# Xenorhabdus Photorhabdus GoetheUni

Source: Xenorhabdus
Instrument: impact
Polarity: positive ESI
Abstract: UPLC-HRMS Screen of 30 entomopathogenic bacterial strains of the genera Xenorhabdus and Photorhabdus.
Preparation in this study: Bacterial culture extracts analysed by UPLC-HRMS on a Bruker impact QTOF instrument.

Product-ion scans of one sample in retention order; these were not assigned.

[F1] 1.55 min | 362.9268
peak 95.083 23 | peak 97.063 19 | peak 102.089 34 | peak 109.099 24 | peak 110.102 16 | peak 130.067 16 | peak 141.090 16 | peak 158.965 100 | peak 160.968 18 | peak 188.014 22 | peak 209.003 21 | peak 223.155 36 | peak 226.949 18 | peak 344.163 16

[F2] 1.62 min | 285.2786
peak 95.084 23 | peak 97.099 21 | peak 110.070 46 | peak 120.080 19 | peak 166.058 15 | peak 191.084 77 | peak 192.092 96 | peak 193.097 84 | peak 202.079 15 | peak 203.083 22 | peak 204.090 22 | peak 206.104 24 | peak 220.087 55 | peak 221.091 100

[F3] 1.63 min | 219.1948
peak 103.052 11 | peak 107.047 11 | peak 111.042 8 | peak 120.054 8 | peak 128.073 9 | peak 148.985 8 | peak 165.055 8 | peak 165.070 14 | peak 178.136 8 | peak 189.071 19 | peak 191.003 9 | peak 191.085 100 | peak 192.089 38 | peak 193.098 8

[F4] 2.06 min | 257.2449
peak 95.083 7 | peak 98.058 22 | peak 103.073 5 | peak 107.047 100 | peak 108.051 5 | peak 111.078 6 | peak 113.069 19 | peak 119.048 10 | peak 120.080 6 | peak 136.075 76 | peak 153.064 5 | peak 154.072 22 | peak 155.080 28 | peak 188.107 5

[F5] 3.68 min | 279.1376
peak 103.019 13 | peak 115.053 9 | peak 120.079 11 | peak 191.086 46 | peak 192.093 76 | peak 193.096 11 | peak 202.078 22 | peak 203.084 33 | peak 204.092 12 | peak 205.100 14 | peak 219.081 12 | peak 220.088 100 | peak 221.091 21 | peak 235.111 12

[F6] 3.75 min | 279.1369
peak 103.020 28 | peak 110.070 11 | peak 129.100 10 | peak 130.085 20 | peak 144.101 15 | peak 191.085 53 | peak 192.093 92 | peak 193.097 12 | peak 202.077 26 | peak 203.084 26 | peak 204.092 10 | peak 205.099 14 | peak 220.088 100 | peak 221.091 15

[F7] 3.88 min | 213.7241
peak 95.082 16 | peak 98.045 17 | peak 98.058 88 | peak 114.089 43 | peak 138.127 70 | peak 154.072 100 | peak 155.077 21 | peak 167.058 18 | peak 168.068 32 | peak 169.075 18 | peak 183.148 48 | peak 197.096 37 | peak 211.144 52 | peak 212.118 45

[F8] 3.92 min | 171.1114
peak 95.084 8 | peak 98.059 7 | peak 98.083 15 | peak 104.048 8 | peak 109.009 8 | peak 112.073 10 | peak 115.053 59 | peak 129.101 18 | peak 130.062 7 | peak 135.013 16 | peak 136.019 10 | peak 142.064 8 | peak 167.994 8 | peak 169.076 100

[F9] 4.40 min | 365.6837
peak 110.068 88 | peak 129.100 39 | peak 147.111 34 | peak 167.082 80 | peak 199.109 33 | peak 228.199 65 | peak 233.874 100 | peak 234.205 59 | peak 239.880 82 | peak 244.165 71 | peak 245.128 72 | peak 251.149 35 | peak 333.279 50 | peak 341.797 32

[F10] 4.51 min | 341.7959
peak 110.070 100 | peak 120.079 30 | peak 127.084 42 | peak 129.100 23 | peak 144.103 20 | peak 183.148 24 | peak 185.165 45 | peak 186.167 22 | peak 213.158 21 | peak 217.120 22 | peak 223.153 20 | peak 251.149 28 | peak 323.169 71 | peak 337.167 32

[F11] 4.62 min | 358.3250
peak 126.089 8 | peak 245.129 8 | peak 310.279 8 | peak 318.793 16 | peak 319.293 8 | peak 327.306 15 | peak 332.295 19 | peak 332.794 7 | peak 340.807 50 | peak 341.308 19 | peak 349.319 100 | peak 349.820 40 | peak 350.321 10 | peak 358.324 14

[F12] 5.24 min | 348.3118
peak 95.084 4 | peak 109.100 3 | peak 124.074 18 | peak 139.086 8 | peak 165.102 4 | peak 179.118 3 | peak 181.097 7 | peak 183.112 18 | peak 207.112 7 | peak 225.123 100 | peak 226.126 12 | peak 236.254 4 | peak 339.799 3 | peak 348.311 11

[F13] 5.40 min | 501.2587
peak 116.069 6 | peak 120.079 2 | peak 133.059 4 | peak 155.080 3 | peak 183.149 3 | peak 213.086 9 | peak 230.113 100 | peak 231.116 10 | peak 233.128 2 | peak 261.123 4 | peak 337.223 7 | peak 365.218 8 | peak 408.190 2 | peak 501.257 3

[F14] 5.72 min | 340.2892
peak 95.083 99 | peak 109.100 88 | peak 110.071 67 | peak 116.069 70 | peak 120.078 100 | peak 124.074 54 | peak 126.091 44 | peak 151.087 63 | peak 166.105 43 | peak 183.092 72 | peak 191.083 45 | peak 251.151 61 | peak 302.748 54 | peak 338.231 61

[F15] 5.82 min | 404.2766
peak 116.069 7 | peak 205.098 7 | peak 211.054 12 | peak 227.085 24 | peak 229.154 15 | peak 236.254 7 | peak 255.080 52 | peak 256.082 8 | peak 325.291 9 | peak 354.777 11 | peak 363.290 100 | peak 363.791 39 | peak 364.292 11 | peak 372.330 6

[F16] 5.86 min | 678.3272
peak 116.069 18 | peak 183.150 13 | peak 213.122 100 | peak 214.125 25 | peak 215.140 20 | peak 229.155 52 | peak 230.112 30 | peak 244.129 56 | peak 263.139 14 | peak 326.204 19 | peak 341.183 25 | peak 360.192 11 | peak 440.251 26 | peak 678.332 12

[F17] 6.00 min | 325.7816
peak 95.083 22 | peak 97.099 9 | peak 109.099 12 | peak 151.085 100 | peak 152.087 11 | peak 179.081 22 | peak 196.108 19 | peak 208.109 10 | peak 307.256 9 | peak 308.262 13 | peak 316.262 36 | peak 316.763 16 | peak 317.269 25 | peak 325.780 15

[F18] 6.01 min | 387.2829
peak 147.075 39 | peak 171.149 18 | peak 199.123 99 | peak 200.125 17 | peak 229.154 40 | peak 244.129 100 | peak 294.164 24 | peak 312.207 69 | peak 313.211 26 | peak 319.144 30 | peak 340.202 53 | peak 346.295 56 | peak 346.797 28 | peak 385.178 39

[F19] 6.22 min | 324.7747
peak 95.084 10 | peak 97.099 8 | peak 151.086 100 | peak 152.089 7 | peak 179.081 23 | peak 196.108 19 | peak 197.092 7 | peak 208.108 10 | peak 307.256 28 | peak 307.757 11 | peak 315.769 14 | peak 316.262 49 | peak 316.763 20 | peak 324.775 51

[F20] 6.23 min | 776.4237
peak 229.154 9 | peak 230.115 8 | peak 244.129 7 | peak 245.114 23 | peak 287.233 8 | peak 326.206 25 | peak 473.276 100 | peak 474.280 26 | peak 475.279 8 | peak 530.300 9 | peak 572.345 8 | peak 772.458 25 | peak 773.465 18 | peak 774.419 12

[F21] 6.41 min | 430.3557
peak 200.110 12 | peak 227.740 4 | peak 236.253 5 | peak 244.137 10 | peak 291.764 8 | peak 292.265 3 | peak 300.277 28 | peak 300.778 10 | peak 301.280 3 | peak 308.790 100 | peak 309.292 34 | peak 309.794 7 | peak 412.345 4 | peak 430.355 6

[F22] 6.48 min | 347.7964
peak 124.074 20 | peak 139.086 27 | peak 151.086 9 | peak 165.102 15 | peak 179.117 8 | peak 181.097 11 | peak 183.112 61 | peak 207.112 9 | peak 225.123 100 | peak 226.127 12 | peak 317.268 9 | peak 339.282 29 | peak 339.784 8 | peak 347.796 25

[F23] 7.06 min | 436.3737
peak 214.126 12 | peak 227.740 8 | peak 236.253 10 | peak 258.152 13 | peak 290.775 9 | peak 291.275 4 | peak 299.288 27 | peak 299.789 11 | peak 307.801 100 | peak 308.302 43 | peak 308.803 8 | peak 418.363 8 | peak 418.864 5 | peak 436.374 12

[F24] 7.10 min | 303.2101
peak 95.084 26 | peak 101.041 7 | peak 109.100 18 | peak 115.053 6 | peak 123.115 11 | peak 126.090 11 | peak 130.085 100 | peak 131.088 6 | peak 144.137 8 | peak 158.155 6 | peak 160.115 6 | peak 174.132 6 | peak 188.072 6 | peak 214.125 30

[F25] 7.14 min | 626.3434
peak 101.069 7 | peak 199.108 7 | peak 199.122 7 | peak 227.102 25 | peak 244.130 5 | peak 298.191 14 | peak 326.182 7 | peak 344.181 100 | peak 345.185 15 | peak 360.192 4 | peak 390.725 6 | peak 391.226 4 | peak 455.263 9 | peak 583.325 11

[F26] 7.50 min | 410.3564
peak 144.137 19 | peak 177.102 15 | peak 205.097 100 | peak 206.100 12 | peak 299.305 12 | peak 329.784 6 | peak 384.325 9 | peak 392.344 7 | peak 392.838 30 | peak 393.339 15 | peak 401.350 100 | peak 401.852 54 | peak 402.353 14 | peak 410.356 64

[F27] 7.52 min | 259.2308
peak 95.084 15 | peak 107.047 11 | peak 109.099 11 | peak 127.110 12 | peak 144.137 79 | peak 151.086 100 | peak 152.089 12 | peak 179.081 21 | peak 190.138 11 | peak 196.108 13 | peak 197.091 10 | peak 208.108 7 | peak 257.248 9 | peak 259.230 7

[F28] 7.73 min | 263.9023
peak 95.058 3 | peak 95.084 12 | peak 102.089 4 | peak 107.048 4 | peak 109.100 3 | peak 123.090 19 | peak 133.074 5 | peak 136.075 4 | peak 151.085 100 | peak 152.089 11 | peak 158.154 25 | peak 159.157 4 | peak 179.081 13 | peak 196.108 7

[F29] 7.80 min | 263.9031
peak 95.083 19 | peak 102.090 6 | peak 107.049 8 | peak 109.099 13 | peak 123.091 14 | peak 133.076 5 | peak 136.075 7 | peak 151.085 100 | peak 152.089 11 | peak 158.153 36 | peak 165.101 8 | peak 179.080 15 | peak 192.093 6 | peak 219.090 6

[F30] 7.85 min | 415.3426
peak 95.083 13 | peak 124.074 52 | peak 139.085 40 | peak 151.086 18 | peak 158.154 65 | peak 165.103 22 | peak 177.102 23 | peak 179.117 20 | peak 181.097 20 | peak 183.112 39 | peak 205.097 61 | peak 225.123 100 | peak 402.408 16 | peak 408.358 16

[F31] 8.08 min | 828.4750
peak 112.084 4 | peak 155.082 4 | peak 215.139 11 | peak 222.196 3 | peak 229.154 18 | peak 265.202 3 | peak 299.190 41 | peak 300.194 5 | peak 301.188 3 | peak 302.149 4 | peak 530.298 3 | peak 566.332 3 | peak 715.397 3 | peak 828.479 100

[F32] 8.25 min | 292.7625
peak 95.083 45 | peak 109.099 19 | peak 115.052 14 | peak 120.079 18 | peak 126.127 22 | peak 144.138 9 | peak 151.084 8 | peak 158.153 7 | peak 160.115 100 | peak 181.075 21 | peak 191.085 16 | peak 196.087 10 | peak 208.088 18 | peak 250.131 9

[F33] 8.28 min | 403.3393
peak 123.116 14 | peak 140.142 77 | peak 141.145 8 | peak 151.086 21 | peak 158.154 9 | peak 179.081 11 | peak 307.771 25 | peak 308.266 26 | peak 308.765 11 | peak 316.777 100 | peak 317.279 39 | peak 317.779 10 | peak 386.345 6 | peak 403.339 26

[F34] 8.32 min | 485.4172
peak 109.098 11 | peak 110.058 12 | peak 144.137 32 | peak 155.080 18 | peak 210.146 16 | peak 211.108 11 | peak 230.114 11 | peak 299.305 15 | peak 371.843 50 | peak 372.343 22 | peak 458.893 26 | peak 467.408 100 | peak 467.909 72 | peak 468.410 22

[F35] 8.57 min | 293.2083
peak 95.083 3 | peak 103.052 9 | peak 109.100 3 | peak 120.079 100 | peak 121.082 13 | peak 149.058 3 | peak 166.086 16 | peak 167.091 2 | peak 174.131 3 | peak 191.086 4 | peak 220.088 2

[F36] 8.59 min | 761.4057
peak 104.051 3 | peak 129.101 4 | peak 147.112 6 | peak 217.133 8 | peak 226.155 9 | peak 244.165 100 | peak 245.128 7 | peak 245.168 12 | peak 274.129 18 | peak 391.233 7 | peak 488.286 78 | peak 489.289 22 | peak 490.290 4 | peak 761.409 21

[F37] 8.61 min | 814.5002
peak 102.066 8 | peak 124.080 14 | peak 129.089 12 | peak 133.084 35 | peak 177.113 9 | peak 191.128 10 | peak 211.144 10 | peak 229.154 32 | peak 245.131 9 | peak 266.131 14 | peak 379.217 8 | peak 552.376 20 | peak 686.450 11 | peak 814.504 100

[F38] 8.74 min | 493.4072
peak 200.110 5 | peak 244.137 7 | peak 290.793 3 | peak 299.306 11 | peak 299.807 4 | peak 314.281 3 | peak 363.330 9 | peak 363.831 5 | peak 371.842 100 | peak 372.344 46 | peak 372.846 8 | peak 475.395 5 | peak 475.898 3 | peak 493.407 9

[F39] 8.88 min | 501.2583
peak 102.065 29 | peak 109.073 36 | peak 124.080 30 | peak 131.087 31 | peak 133.084 69 | peak 153.100 24 | peak 230.114 100 | peak 254.157 62 | peak 378.851 57 | peak 481.424 65 | peak 481.926 29 | peak 497.378 30 | peak 498.384 36 | peak 499.435 66

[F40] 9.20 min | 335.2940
peak 95.084 17 | peak 105.032 12 | peak 109.099 11 | peak 115.053 51 | peak 187.039 15 | peak 191.086 100 | peak 192.091 11 | peak 193.099 12 | peak 200.109 54 | peak 202.076 18 | peak 203.086 53 | peak 214.125 22 | peak 219.080 46 | peak 265.087 20

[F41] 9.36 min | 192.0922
peak 115.052 5 | peak 152.061 5 | peak 164.061 3 | peak 165.070 39 | peak 166.074 5 | peak 178.077 2 | peak 188.058 2 | peak 189.070 77 | peak 190.076 55 | peak 192.092 100

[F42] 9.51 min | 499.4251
peak 200.110 12 | peak 244.135 12 | peak 299.304 10 | peak 306.314 9 | peak 369.347 17 | peak 369.845 15 | peak 370.852 73 | peak 371.354 38 | peak 377.861 100 | peak 378.362 51 | peak 378.863 15 | peak 481.412 15 | peak 481.917 12 | peak 499.423 16

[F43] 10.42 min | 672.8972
peak 140.105 2 | peak 168.102 6 | peak 239.139 8 | peak 240.142 2 | peak 310.214 3 | peak 338.207 9 | peak 451.291 3 | peak 661.906 5 | peak 662.409 3 | peak 669.890 26 | peak 670.392 17 | peak 670.892 8 | peak 671.396 3 | peak 672.898 100

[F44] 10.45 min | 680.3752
peak 133.085 28 | peak 140.106 51 | peak 168.100 78 | peak 229.152 18 | peak 239.138 47 | peak 310.215 20 | peak 338.206 27 | peak 386.702 25 | peak 387.708 19 | peak 600.467 22 | peak 677.384 25 | peak 677.877 74 | peak 678.375 100 | peak 680.377 61

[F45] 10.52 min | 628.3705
peak 131.087 12 | peak 133.086 16 | peak 142.086 13 | peak 185.074 13 | peak 241.156 13 | peak 255.170 72 | peak 368.254 24 | peak 369.257 14 | peak 493.307 22 | peak 549.842 15 | peak 581.844 12 | peak 582.345 13 | peak 593.565 19 | peak 628.370 100

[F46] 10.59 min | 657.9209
peak 140.106 54 | peak 168.102 100 | peak 169.103 11 | peak 211.144 8 | peak 239.139 95 | peak 240.141 28 | peak 253.155 8 | peak 286.174 9 | peak 310.213 23 | peak 324.227 7 | peak 338.208 36 | peak 352.221 23 | peak 451.289 15 | peak 465.306 11

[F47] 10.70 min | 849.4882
peak 466.082 3 | peak 491.224 4 | peak 493.240 3 | peak 572.344 9 | peak 604.310 11 | peak 605.312 3 | peak 679.910 6 | peak 680.407 5 | peak 702.416 5 | peak 703.416 3 | peak 736.412 8 | peak 737.409 4 | peak 815.508 5 | peak 849.491 100

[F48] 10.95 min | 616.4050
peak 133.086 13 | peak 142.084 12 | peak 143.079 20 | peak 169.097 11 | peak 171.146 17 | peak 177.113 11 | peak 197.130 12 | peak 255.170 26 | peak 269.186 100 | peak 270.187 14 | peak 286.177 27 | peak 368.254 15 | peak 382.272 21 | peak 612.517 12

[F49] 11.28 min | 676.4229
peak 140.105 24 | peak 154.122 40 | peak 168.102 63 | peak 182.117 90 | peak 196.132 33 | peak 239.138 44 | peak 253.154 100 | peak 254.159 19 | peak 267.169 39 | peak 324.228 23 | peak 338.243 30 | peak 352.221 48 | peak 366.239 66 | peak 479.324 18

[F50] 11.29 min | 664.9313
peak 154.121 20 | peak 168.102 27 | peak 182.117 46 | peak 196.133 19 | peak 239.138 31 | peak 253.154 99 | peak 267.169 37 | peak 324.228 18 | peak 338.243 31 | peak 352.222 38 | peak 366.238 100 | peak 465.307 21 | peak 479.324 26 | peak 664.933 65

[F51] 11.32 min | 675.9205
peak 168.102 22 | peak 182.117 43 | peak 196.133 17 | peak 239.138 33 | peak 253.154 100 | peak 267.169 25 | peak 338.242 44 | peak 352.222 36 | peak 366.238 85 | peak 367.240 25 | peak 479.322 34 | peak 664.933 19 | peak 665.430 22 | peak 675.923 50

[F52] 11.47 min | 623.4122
peak 107.967 33 | peak 117.088 31 | peak 124.077 32 | peak 131.069 44 | peak 157.084 29 | peak 193.114 29 | peak 283.202 100 | peak 286.177 76 | peak 310.211 44 | peak 357.212 33 | peak 384.060 33 | peak 396.287 68 | peak 435.299 32 | peak 481.330 42

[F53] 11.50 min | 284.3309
peak 97.100 5 | peak 163.074 7 | peak 191.086 31 | peak 192.093 38 | peak 193.095 4 | peak 202.080 8 | peak 203.085 13 | peak 204.092 6 | peak 205.102 5 | peak 220.088 51 | peak 221.090 10 | peak 247.170 8 | peak 265.179 5 | peak 284.330 100

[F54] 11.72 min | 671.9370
peak 177.113 7 | peak 182.153 26 | peak 210.148 63 | peak 211.151 11 | peak 267.170 11 | peak 281.185 67 | peak 282.187 18 | peak 286.176 10 | peak 352.259 23 | peak 357.212 13 | peak 380.254 100 | peak 381.257 15 | peak 493.339 35 | peak 671.939 41

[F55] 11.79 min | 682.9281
peak 133.085 6 | peak 182.155 38 | peak 196.133 8 | peak 210.149 100 | peak 211.151 14 | peak 281.185 79 | peak 282.189 10 | peak 352.259 20 | peak 353.265 7 | peak 380.255 42 | peak 381.255 9 | peak 493.337 16 | peak 494.346 6 | peak 672.433 6

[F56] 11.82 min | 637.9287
peak 143.080 17 | peak 143.117 15 | peak 169.096 19 | peak 184.167 20 | peak 212.164 41 | peak 286.176 45 | peak 310.214 15 | peak 311.233 100 | peak 312.237 29 | peak 357.212 16 | peak 424.317 39 | peak 482.314 13 | peak 531.847 27 | peak 532.346 13

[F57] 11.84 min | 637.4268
peak 212.163 27 | peak 286.174 21 | peak 311.232 100 | peak 312.237 18 | peak 357.212 14 | peak 424.315 59 | peak 425.316 14 | peak 482.315 20 | peak 531.849 97 | peak 532.351 36 | peak 532.853 17 | peak 537.402 17 | peak 538.860 15 | peak 637.427 27

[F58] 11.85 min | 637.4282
peak 212.165 20 | peak 286.175 20 | peak 311.233 100 | peak 312.236 21 | peak 424.315 45 | peak 425.315 16 | peak 468.317 21 | peak 517.852 16 | peak 531.849 96 | peak 532.350 57 | peak 532.855 21 | peak 538.862 17 | peak 539.357 18 | peak 637.428 33

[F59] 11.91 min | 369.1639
peak 181.076 10 | peak 209.070 100 | peak 210.074 12

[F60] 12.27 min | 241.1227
peak 95.084 89 | peak 97.099 50 | peak 103.073 57 | peak 107.965 25 | peak 109.097 29 | peak 112.974 28 | peak 120.079 100 | peak 133.955 25 | peak 154.072 33 | peak 155.086 28 | peak 201.186 64 | peak 211.050 27 | peak 212.198 38 | peak 223.001 27

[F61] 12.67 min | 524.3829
peak 95.082 27 | peak 239.235 44 | peak 240.131 12 | peak 240.240 13 | peak 241.126 16 | peak 313.273 42 | peak 357.745 12 | peak 359.244 100 | peak 359.744 44 | peak 360.243 48 | peak 360.746 25 | peak 479.253 16 | peak 481.249 14 | peak 484.045 20

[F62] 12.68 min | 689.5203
peak 133.084 15 | peak 146.092 18 | peak 226.950 15 | peak 240.139 16 | peak 295.119 69 | peak 353.265 100 | peak 354.269 94 | peak 355.272 30 | peak 357.148 28 | peak 359.243 18 | peak 359.743 31 | peak 360.746 15 | peak 407.244 24 | peak 541.313 28

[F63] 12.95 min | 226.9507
peak 95.082 51 | peak 96.937 100 | peak 102.968 35 | peak 114.947 81 | peak 115.053 31 | peak 116.971 60 | peak 121.063 31 | peak 125.069 36 | peak 127.976 33 | peak 137.962 63 | peak 155.975 35 | peak 156.974 34 | peak 165.057 34 | peak 184.063 74

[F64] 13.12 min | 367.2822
peak 95.084 41 | peak 121.063 19 | peak 132.102 26 | peak 133.083 14 | peak 157.083 18 | peak 158.153 14 | peak 184.890 45 | peak 195.062 23 | peak 241.020 23 | peak 242.900 17 | peak 281.098 29 | peak 287.272 17 | peak 364.196 15 | peak 367.280 100

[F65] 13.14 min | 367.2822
peak 132.100 34 | peak 133.084 11 | peak 144.136 14 | peak 151.097 12 | peak 159.117 11 | peak 163.112 10 | peak 177.109 13 | peak 184.891 14 | peak 195.062 27 | peak 225.007 12 | peak 281.102 48 | peak 352.331 11 | peak 365.312 22 | peak 367.282 100

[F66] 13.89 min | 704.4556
peak 107.967 1 | peak 119.084 36 | peak 120.087 15 | peak 121.090 2 | peak 129.052 2 | peak 226.952 2 | peak 563.506 3 | peak 682.475 1 | peak 683.478 3 | peak 704.458 100

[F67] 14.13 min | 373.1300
peak 95.082 16 | peak 97.098 17 | peak 101.057 26 | peak 111.042 28 | peak 120.043 16 | peak 123.115 27 | peak 129.053 61 | peak 184.888 23 | peak 247.025 100 | peak 248.025 16 | peak 265.039 23 | peak 356.294 20 | peak 369.300 17 | peak 373.131 19

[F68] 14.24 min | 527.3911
peak 112.085 26 | peak 133.084 10 | peak 135.003 3 | peak 141.112 46 | peak 158.964 6 | peak 184.887 8 | peak 226.951 12 | peak 252.874 11 | peak 312.297 4 | peak 320.864 8 | peak 327.202 7 | peak 413.268 4 | peak 520.457 3 | peak 527.391 100

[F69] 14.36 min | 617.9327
peak 102.065 10 | peak 117.089 10 | peak 124.080 9 | peak 133.084 100 | peak 144.075 21 | peak 166.090 16 | peak 177.113 42 | peak 178.115 10 | peak 188.103 15 | peak 205.107 11 | peak 221.139 9 | peak 254.141 12 | peak 377.213 9 | peak 617.934 9

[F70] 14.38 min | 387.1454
peak 109.100 21 | peak 123.118 13 | peak 141.112 13 | peak 149.021 47 | peak 184.888 100 | peak 233.094 16 | peak 247.026 83 | peak 249.020 21 | peak 261.042 69 | peak 277.108 33 | peak 383.149 22 | peak 385.174 19 | peak 385.293 95 | peak 387.146 84

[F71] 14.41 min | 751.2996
peak 158.963 3 | peak 226.952 8 | peak 247.024 10 | peak 261.039 8 | peak 265.037 3 | peak 387.145 100 | peak 388.148 18 | peak 389.141 13 | peak 478.195 2 | peak 591.292 3 | peak 607.285 2

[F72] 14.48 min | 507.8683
peak 129.986 15 | peak 133.084 100 | peak 144.075 13 | peak 158.964 13 | peak 166.090 24 | peak 175.094 13 | peak 177.113 49 | peak 188.104 21 | peak 221.138 16 | peak 265.163 20 | peak 287.176 13 | peak 377.184 17 | peak 469.376 46 | peak 470.379 14

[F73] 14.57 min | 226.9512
peak 96.934 100 | peak 97.946 29 | peak 98.961 28 | peak 99.005 32 | peak 99.966 29 | peak 114.946 79 | peak 116.970 68 | peak 118.964 41 | peak 119.047 34 | peak 127.974 39 | peak 129.970 27 | peak 137.963 39 | peak 156.974 35 | peak 157.084 28

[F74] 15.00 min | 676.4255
peak 95.084 1 | peak 111.042 2 | peak 119.084 13 | peak 120.087 6 | peak 129.053 1 | peak 135.079 2 | peak 239.236 3 | peak 240.240 4 | peak 385.293 1 | peak 386.298 3 | peak 387.300 2 | peak 419.182 2 | peak 521.373 2 | peak 676.426 100
